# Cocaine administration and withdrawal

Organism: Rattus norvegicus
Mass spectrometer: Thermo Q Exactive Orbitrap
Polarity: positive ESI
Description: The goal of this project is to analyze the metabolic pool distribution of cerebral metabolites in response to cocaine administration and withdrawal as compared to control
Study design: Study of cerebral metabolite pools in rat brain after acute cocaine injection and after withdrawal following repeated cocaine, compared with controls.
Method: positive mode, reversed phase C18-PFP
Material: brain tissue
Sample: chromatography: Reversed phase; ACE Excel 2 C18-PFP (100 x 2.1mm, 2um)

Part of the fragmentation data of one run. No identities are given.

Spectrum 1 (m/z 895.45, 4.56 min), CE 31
609.02 28
850.60 100
851.65 39
863.16 51
867.54 26
874.42 76
876.55 40
877.40 67
880.47 25
882.35 24

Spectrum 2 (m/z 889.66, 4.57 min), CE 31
542.38 11
608.83 6
707.26 15
777.94 23
808.17 6
815.61 8
821.71 6
845.71 100
846.67 10
847.67 5

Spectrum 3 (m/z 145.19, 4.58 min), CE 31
85.13 100
86.10 6
99.07 4
100.98 1
103.07 5
127.06 50

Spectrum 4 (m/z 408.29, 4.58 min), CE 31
173.08 26
253.18 8
288.20 15
306.23 39
307.27 6
316.16 15
334.14 11
345.25 7
362.26 100
363.31 19

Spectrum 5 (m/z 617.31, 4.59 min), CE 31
221.11 72
243.17 70
314.89 67
317.66 70
320.47 88
335.17 66
344.03 64
383.63 69
590.80 100
601.65 70

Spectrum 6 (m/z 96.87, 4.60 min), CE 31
55.17 76
69.09 100
79.22 41
97.23 11

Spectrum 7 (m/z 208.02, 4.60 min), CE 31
133.15 33
153.10 36
167.13 35
174.96 50
175.98 37
179.18 62
181.20 40
189.13 100
190.26 64
191.05 78

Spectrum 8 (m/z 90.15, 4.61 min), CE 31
58.19 2
61.05 18
62.00 58
72.05 100
73.20 9

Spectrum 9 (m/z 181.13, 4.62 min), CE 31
132.11 4
133.12 64
134.12 100
135.11 25
136.18 2
149.06 20
152.22 2
160.89 2
162.03 4
163.04 9

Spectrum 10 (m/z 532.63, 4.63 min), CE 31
317.77 69
328.64 80
339.61 67
350.76 63
354.58 68
361.76 59
372.34 100
381.01 49
398.72 56
416.15 49

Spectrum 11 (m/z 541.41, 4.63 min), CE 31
317.69 62
328.41 90
339.64 84
350.56 83
354.79 99
361.64 82
363.40 56
372.45 100
383.59 76
398.69 76

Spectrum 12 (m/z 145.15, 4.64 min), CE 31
85.11 100
86.15 6
99.13 3
101.05 2
103.08 5
127.04 54
